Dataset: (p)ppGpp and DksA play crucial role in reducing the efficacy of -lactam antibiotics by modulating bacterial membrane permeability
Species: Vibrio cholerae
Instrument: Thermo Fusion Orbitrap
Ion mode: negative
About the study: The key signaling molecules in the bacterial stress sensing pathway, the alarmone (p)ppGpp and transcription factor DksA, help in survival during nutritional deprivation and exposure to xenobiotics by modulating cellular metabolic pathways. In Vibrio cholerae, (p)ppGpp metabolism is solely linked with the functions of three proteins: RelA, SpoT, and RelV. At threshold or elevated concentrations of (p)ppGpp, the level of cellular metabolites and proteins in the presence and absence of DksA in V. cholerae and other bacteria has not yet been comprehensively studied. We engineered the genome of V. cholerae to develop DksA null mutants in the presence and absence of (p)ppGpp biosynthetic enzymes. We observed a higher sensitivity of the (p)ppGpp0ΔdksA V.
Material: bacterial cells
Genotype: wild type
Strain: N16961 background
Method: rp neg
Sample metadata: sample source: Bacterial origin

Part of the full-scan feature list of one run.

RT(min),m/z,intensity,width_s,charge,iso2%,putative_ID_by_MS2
9.23,426.9824,4.2e4,41,-,-,
9.26,253.1447,4.8e5,7,-,-,
9.26,251.0926,2.3e5,7,-,-,
9.26,207.1027,2.1e5,7,-,-,
9.26,370.9948,5.5e4,57,-,-,
9.26,350.9886,4.7e4,61,-,-,
9.26,318.9823,4.7e4,45,-,-,
9.26,501.0354,4.4e4,46,-,-,
9.29,487.0198,9.4e4,43,-,-,
9.29,473.0041,9.1e4,46,1,-,
9.29,338.9886,6.4e4,34,-,-,
9.29,483.0085,4.5e4,59,-,-,
9.29,533.0050,4.4e4,57,-,-,
9.29,468.9926,3.7e4,59,-,-,
9.29,515.0144,3.7e4,59,-,-,
9.32,435.0073,5.2e4,48,-,-,
9.32,306.9193,5.1e4,130,-,-,
9.32,325.0091,4.8e4,29,-,-,
9.32,403.0011,4.7e4,53,-,-,
9.32,324.9890,4.7e4,29,-,-,
9.35,505.0105,1.0e5,41,1,-,
9.35,322.9936,7.9e4,41,-,-,
9.35,537.0167,7.8e4,45,-,-,
9.35,480.3097,6.8e4,20,1,-,
9.35,519.0260,6.4e4,45,-,-,
9.35,458.9886,6.2e4,41,-,-,
9.35,394.9761,5.2e4,12,-,-,
9.35,298.9934,5.0e4,12,-,-,
9.35,337.0092,4.7e4,36,-,-,
9.35,334.9934,4.3e4,48,-,-,
9.35,500.9991,4.2e4,61,-,-,
9.35,420.9918,4.1e4,52,-,-,
9.35,449.0230,3.9e4,48,-,-,
9.35,415.0010,3.8e4,59,-,-,
9.38,490.9948,7.3e4,46,-,-,
9.38,354.9998,7.3e4,34,-,-,
9.38,396.9913,5.6e4,30,-,-,
9.38,411.0069,3.8e4,46,-,-,
9.44,420.2506,1.0e7,7,-,-,C22H34N3O5-
9.47,506.1965,4.3e4,7,-,-,
9.50,551.0323,5.2e4,45,-,-,
9.50,565.0114,3.8e4,48,-,-,
9.53,293.1761,1.7e6,7,1,-,
9.53,361.1635,1.6e5,7,-,-,
9.53,309.1708,1.0e5,5,-,-,
9.53,523.0011,8.1e4,45,-,-,
9.53,342.9997,6.4e4,25,-,-,
9.53,452.9980,5.4e4,52,-,-,
9.53,432.9917,4.0e4,52,-,-,
9.56,180.9731,1.4e5,293,-,-,
9.56,555.0073,8.7e4,43,-,-,
9.56,392.9968,5.2e4,25,-,-,
9.56,583.0387,5.0e4,43,-,-,
9.56,467.0135,4.9e4,53,-,-,
9.56,388.9856,4.6e4,52,-,-,
9.56,508.9856,4.2e4,46,-,-,
9.56,597.0178,4.1e4,48,-,-,
9.56,497.0043,3.7e4,45,-,-,
9.56,157.0117,3.6e4,148,-,-,
9.56,550.9958,3.6e4,52,-,-,
9.56,375.0060,3.5e4,34,-,-,
9.59,447.1345,4.9e5,5,-,-,
9.59,248.9606,1.9e5,148,-,-,
9.59,372.9905,8.1e4,27,-,-,
9.59,360.9904,6.2e4,16,-,-,
9.59,485.0042,5.9e4,46,-,-,
9.59,517.0104,5.3e4,43,-,-,
9.59,583.0021,4.4e4,50,-,-,
9.59,464.9979,4.3e4,52,-,-,
9.59,356.9793,4.2e4,41,-,-,
9.59,419.0123,4.1e4,30,-,-,
9.59,499.0198,3.8e4,52,-,-,
9.59,352.9841,3.6e4,37,-,-,
9.62,587.0136,7.9e4,39,-,-,
9.62,340.9842,7.6e4,25,-,-,
9.62,323.2594,7.2e4,11,-,-,
9.62,569.0230,6.9e4,45,-,-,
9.62,633.0356,5.1e4,30,-,-,
9.62,549.0167,4.7e4,45,-,-,
9.62,665.0417,3.9e4,25,-,-,
9.62,470.9886,3.8e4,43,-,-,
9.62,531.0260,3.7e4,46,-,-,
9.62,456.9915,3.6e4,46,-,-,
9.62,565.0479,3.6e4,41,-,-,
9.65,285.1263,2.3e5,5,-,-,
9.65,619.0198,8.8e4,32,1,-,
9.65,637.0105,8.0e4,34,-,-,
9.65,605.0043,7.0e4,34,-,-,
9.65,572.9980,6.9e4,36,-,-,
9.65,540.9918,5.6e4,45,-,-,
9.65,437.0029,5.1e4,32,-,-,
9.65,535.0012,4.7e4,36,-,-,
9.65,502.9949,4.6e4,48,-,-,
9.65,615.0450,3.7e4,37,-,-,
9.68,194.0822,9.1e5,5,-,-,C10H12NO3-
9.68,146.9658,2.1e5,25,-,-,
9.68,651.0261,5.8e4,32,-,-,
9.68,457.0093,3.6e4,34,-,-,
9.71,601.0293,6.9e4,41,-,-,
9.71,567.0074,5.3e4,36,-,-,
9.71,615.0084,4.5e4,34,-,-,
9.71,669.0169,4.5e4,37,-,-,
9.71,416.9967,3.9e4,39,-,-,
9.71,631.0200,3.8e4,41,-,-,
9.74,291.1604,1.8e5,5,-,-,C17H23O4-
9.74,581.0229,4.6e4,43,-,-,
9.74,590.9888,4.1e4,30,-,-,
9.74,511.0008,3.9e4,39,-,-,
9.74,469.0091,3.9e4,32,-,-,
9.74,529.0106,3.9e4,43,-,-,
9.74,449.0029,3.6e4,36,-,-,
9.77,599.0136,5.0e4,39,-,-,
9.77,390.9811,4.9e4,21,-,-,
9.77,622.9950,4.3e4,32,-,-,
9.77,547.0014,4.2e4,39,-,-,
9.77,655.0013,4.0e4,37,-,-,
9.77,552.9918,3.8e4,36,-,-,
9.80,454.9937,4.3e4,36,-,-,
9.80,683.0323,3.7e4,34,-,-,
9.83,226.9661,5.0e4,162,-,-,
9.83,410.9875,3.6e4,23,-,-,
9.86,716.5227,1.5e5,14,-,-,
9.86,584.9979,4.2e4,39,-,-,
9.86,487.0001,4.2e4,36,-,-,
9.86,617.0043,3.9e4,39,-,-,
9.92,422.3278,1.1e6,7,1,-,
9.98,215.1653,1.9e5,5,-,-,
10.01,251.1324,3.9e4,7,-,-,
10.01,918.4709,3.6e4,36,-,-,
10.04,233.1548,4.5e5,7,1,-,
10.07,295.1375,7.1e4,16,1,-,
10.10,782.4956,3.9e5,30,-,-,C40H74NNaO10P-
10.10,850.4832,1.1e5,34,1,13,
10.10,422.2316,5.1e4,11,-,-,
10.10,772.4670,4.9e4,34,-,-,
10.10,777.5042,3.5e4,34,1,-,
10.13,283.1375,1.4e5,9,1,-,C15H23O3S-
10.13,293.1797,1.1e5,9,-,-,C14H29O4S-
10.13,313.2386,8.7e4,7,-,-,
10.16,492.3544,1.2e5,5,-,-,
10.19,714.5084,4.4e6,29,1,9,
10.19,783.4991,1.7e5,32,-,-,
10.19,773.5341,3.8e4,32,-,-,
10.22,481.2574,6.2e4,14,1,-,
10.30,265.1481,3.4e7,9,1,5,C12H26O4S [M-H]-
10.30,333.1354,5.7e5,9,1,4,
10.30,350.1256,1.1e5,9,1,-,
10.30,401.1228,8.2e4,9,-,-,
10.30,553.2853,6.1e4,5,-,-,C24H50NaO8S2-
10.30,980.6642,4.9e4,9,1,-,
10.30,323.1067,4.1e4,9,-,-,
10.36,299.2591,5.6e4,7,-,-,
10.39,424.2470,3.4e5,7,1,-,
10.39,250.1450,2.0e5,5,-,-,
10.39,309.1532,1.5e5,20,1,-,
10.42,297.1531,1.3e7,11,1,5,C16H25O3S-
10.42,365.1405,3.6e5,11,1,4,C17H26NaO5S-
10.42,433.1279,6.7e4,9,1,-,
10.45,276.1606,4.6e5,5,-,-,
10.51,511.3042,1.1e5,9,1,-,LPG 18:0; C24H49O9P [M-H]-
10.51,455.2418,5.8e4,7,-,-,
10.51,678.4719,5.5e4,12,1,-,
10.54,450.2628,4.5e6,7,1,3,
10.54,518.2501,2.9e5,7,1,-,
10.54,586.2377,7.9e4,5,1,-,
10.54,297.2437,6.7e4,9,-,-,
10.54,901.5335,3.6e4,9,-,-,
10.60,309.1744,5.2e6,7,1,-,C14H29O5S-
10.60,377.1617,1.4e5,7,-,-,
10.60,473.2827,8.4e4,12,1,-,
10.63,279.1637,1.2e5,11,1,-,
10.66,269.2124,1.1e6,5,1,-,
10.66,321.1741,7.8e4,7,-,-,
10.69,323.1686,1.5e5,21,1,-,C18H27O3S-
10.69,762.4391,5.6e4,7,1,-,
10.69,311.2360,3.6e4,14,-,-,
10.72,481.2572,9.3e5,7,1,3,LPG 16:1; C22H43O9P [M-H]-
10.72,396.1463,4.3e4,16,1,-,
10.75,311.1688,2.4e7,14,1,5,C17H27O3S-
10.75,353.2004,2.0e6,9,1,4,
10.75,275.1689,4.7e5,11,1,4,C14H27O3S-
10.75,421.1879,4.3e4,9,-,-,
10.78,379.1561,5.7e5,16,1,4,C18H28NaO5S-
10.78,447.1436,1.1e5,16,1,-,
10.78,369.1273,4.8e4,14,1,35,
10.84,249.1497,4.2e4,7,-,-,
10.87,397.2265,1.1e6,7,1,4,
10.87,421.2266,1.6e5,7,1,-,
10.87,82.9717,4.5e4,388,-,-,
10.90,716.5239,1.2e6,32,1,10,PE 34:1; C39H76NO8P [M-H]-
10.90,481.2573,6.9e5,7,1,4,LPG 16:1; C22H43O9P [M-H]-
10.90,742.5395,2.3e5,18,1,11,
10.90,784.5115,1.2e5,16,1,11,C40H76NNaO10P-
10.90,671.4661,1.1e5,35,1,8,PA 34:2; C37H69O8P [M-H]-
10.93,693.4713,7.3e5,27,1,9,
10.93,719.4869,6.3e5,51,1,9,PG 32:1; C38H73O10P [M-H]-
10.93,441.2529,4.3e5,7,1,4,
10.93,452.2784,3.7e5,7,1,-,LPE 16:0; C21H44NO7P [M-H]-
10.93,747.5190,3.4e5,57,1,10,PG 34:1; C40H77O10P [M-H]-
10.93,662.4770,7.5e4,14,1,-,
10.93,464.2784,4.0e4,9,-,-,
10.93,761.4587,3.8e4,16,1,-,
10.95,690.5089,2.0e5,23,1,9,
10.98,485.2791,1.6e5,7,1,-,
11.01,293.1794,1.1e7,9,1,5,C14H29O4S-
11.01,361.1668,1.9e5,7,1,-,C15H30NaO6S-
11.01,529.3052,5.1e4,9,1,-,
11.01,378.1568,3.7e4,7,-,-,
11.01,429.1540,3.6e4,7,-,-,
11.04,478.2939,3.2e5,7,1,-,LPE 18:1; C23H46NO7P [M-H]-
11.07,452.2784,6.9e6,7,1,3,
11.07,520.2657,3.3e5,7,1,-,
11.07,778.4702,1.6e5,5,-,-,
11.07,271.2281,7.3e4,7,-,-,
11.07,588.2533,5.4e4,7,-,-,
11.13,325.1845,1.8e7,14,1,4,C18H29O3S-
11.13,393.1718,4.2e5,14,1,4,C19H30NaO5S-
11.13,461.1592,6.5e4,16,1,-,
11.13,337.1843,6.0e4,25,1,-,
11.13,729.5274,4.0e4,34,-,-,
11.19,666.0600,1.3e5,16,1,11,
11.22,478.2941,4.5e6,7,1,4,
11.22,546.2815,2.2e5,11,1,-,
11.25,297.2437,7.0e4,9,-,-,
11.28,634.4455,3.1e5,12,1,8,PE 28:0; C33H66NO8P [M-H]-
11.28,658.4457,1.2e5,11,1,8,PE 30:2; C35H66NO8P [M-H]-
11.28,728.5239,8.7e4,34,-,-,PE 35:2; C40H76NO8P [M-H]-
11.31,271.2281,8.3e4,7,-,-,
11.37,757.4834,1.3e5,37,1,-,
11.40,409.2362,3.8e4,7,-,-,
11.43,337.2057,7.4e5,9,1,-,
11.46,307.1951,3.9e4,16,-,-,
11.49,483.2730,2.0e6,9,1,4,LPG 16:0; C22H45O9P [M-H]-
11.49,351.2905,1.7e5,9,1,-,C22H39O3-
11.51,339.2001,8.4e6,19,1,4,
11.51,492.3097,9.1e4,7,-,-,
11.51,293.1797,5.9e4,23,-,-,
11.54,688.4927,7.5e6,30,1,10,
11.57,68.9955,4.6e4,104,-,-,
11.60,756.4799,3.2e5,35,-,-,
11.60,751.4885,3.6e4,39,-,-,
11.63,381.2318,3.7e5,9,1,4,
11.66,407.1875,1.3e5,17,1,-,
11.66,226.9949,5.2e4,104,-,-,C5H2F7O2-
11.68,176.9980,4.3e4,106,-,-,
11.71,509.2886,1.3e6,9,1,5,
11.71,645.4505,1.5e5,44,1,9,PA 32:1; C35H67O8P [M-H]-
11.71,818.4507,7.4e4,23,1,12,
11.71,824.4677,6.1e4,26,1,-,
11.71,746.4520,3.9e4,28,1,30,
11.71,321.2203,3.6e4,9,-,-,
11.74,577.2763,4.4e4,9,-,-,
11.77,745.5028,5.4e5,21,1,-,PG 34:2; C40H75O10P [M-H]-
11.77,716.5240,3.6e5,18,1,9,
11.77,144.9917,3.9e4,108,-,-,
11.77,886.4384,3.6e4,18,1,-,
11.80,115.9205,4.4e5,60,-,-,
11.80,130.9440,2.8e5,62,-,-,
11.80,116.9283,2.7e5,74,-,-,
11.80,100.9334,2.6e5,60,-,-,
11.80,425.2581,1.4e5,11,1,-,
11.80,144.9233,5.4e4,33,-,-,
11.80,116.9207,4.8e4,53,-,-,
11.80,194.9886,4.8e4,81,-,-,
11.80,130.9924,4.4e4,102,-,-,
11.83,158.9784,1.7e5,67,1,-,
11.83,132.9233,8.6e4,62,-,-,
11.83,110.9756,6.7e4,101,-,-,
11.86,174.9560,1.2e6,41,1,1,
11.86,304.9142,1.3e5,25,1,-,
11.89,160.8419,9.6e4,21,-,-,
11.89,162.8390,9.5e4,21,-,-,
11.89,372.9016,7.5e4,25,-,-,
11.89,226.9660,6.2e4,46,1,-,
11.92,310.9312,1.5e5,37,1,-,
11.92,180.8620,6.9e4,20,-,-,
11.92,146.9612,6.7e4,39,-,-,
11.92,288.9367,4.4e4,27,-,-,
11.95,170.8332,4.8e5,16,1,49,
11.95,242.9437,3.3e5,37,-,-,
11.95,168.8362,3.1e5,16,-,-,
11.95,164.9272,1.2e5,30,-,-,
11.95,174.8289,9.9e4,18,-,-,
11.95,134.8751,5.3e4,18,-,-,
11.95,178.8650,5.1e4,21,-,-,
11.95,232.9148,4.9e4,32,-,-,
11.95,174.8272,4.7e4,20,1,74,
11.95,300.9024,4.5e4,29,-,-,
11.95,368.8898,4.4e4,30,-,-,
11.95,508.8766,4.4e4,27,-,-,
11.95,195.8552,3.9e4,18,-,-,
11.98,191.9462,1.4e5,30,-,-,
11.98,119.9468,1.1e5,46,-,-,
11.98,259.9339,7.3e4,32,-,-,
11.98,440.8892,6.2e4,27,-,-,
11.98,136.8720,5.9e4,21,-,-,
11.98,197.8522,4.4e4,18,-,-,
11.98,166.9243,4.1e4,30,-,-,
11.98,198.9227,4.0e4,34,-,-,
12.01,446.9061,5.0e4,41,-,-,
12.01,327.9213,4.4e4,32,-,-,
12.04,378.9186,1.2e5,37,1,-,
12.04,395.9088,3.9e4,32,-,-,
12.04,154.9327,3.6e4,34,-,-,
12.16,238.9318,4.0e4,53,-,-,
12.19,248.9606,1.4e5,68,-,-,
12.19,514.8935,3.6e4,39,-,-,
12.22,316.9481,8.6e4,59,1,-,
12.28,180.9732,2.0e5,53,1,-,
12.31,384.9356,3.5e4,60,-,-,
12.34,230.9559,5.7e4,41,-,-,
12.37,128.9594,5.1e4,46,-,-,
12.40,132.8677,4.9e4,11,-,-,
12.40,152.9784,4.0e4,20,-,-,
12.60,192.9934,4.6e4,44,-,-,
12.63,132.8677,8.6e4,75,-,-,
12.63,119.9468,6.8e4,7,-,-,
12.69,128.9594,3.9e4,71,-,-,
12.78,119.9468,5.9e4,28,-,-,
12.81,146.9385,5.9e4,59,-,-,
12.84,150.9827,4.7e4,25,-,-,
13.05,96.9599,4.4e4,14,-,-,
13.08,87.0086,6.4e4,30,-,-,
13.08,96.9694,3.8e4,18,-,-,
13.11,82.9717,3.8e4,16,-,-,
13.14,189.8580,4.2e4,19,-,-,
13.22,122.0246,4.1e4,52,-,-,
13.29,189.8580,9.6e4,43,-,-,
13.47,96.9694,4.4e4,23,-,-,
13.55,119.9468,5.0e4,14,-,-,
13.55,82.9717,4.0e4,32,-,-,
13.64,101.0242,3.6e4,9,-,-,
13.73,122.0246,4.0e4,19,-,-,
13.79,93.0077,5.2e4,19,-,-,
13.85,101.0242,3.9e4,12,-,-,
13.88,119.9468,4.5e4,12,-,-,
13.88,96.9694,4.0e4,18,-,-,
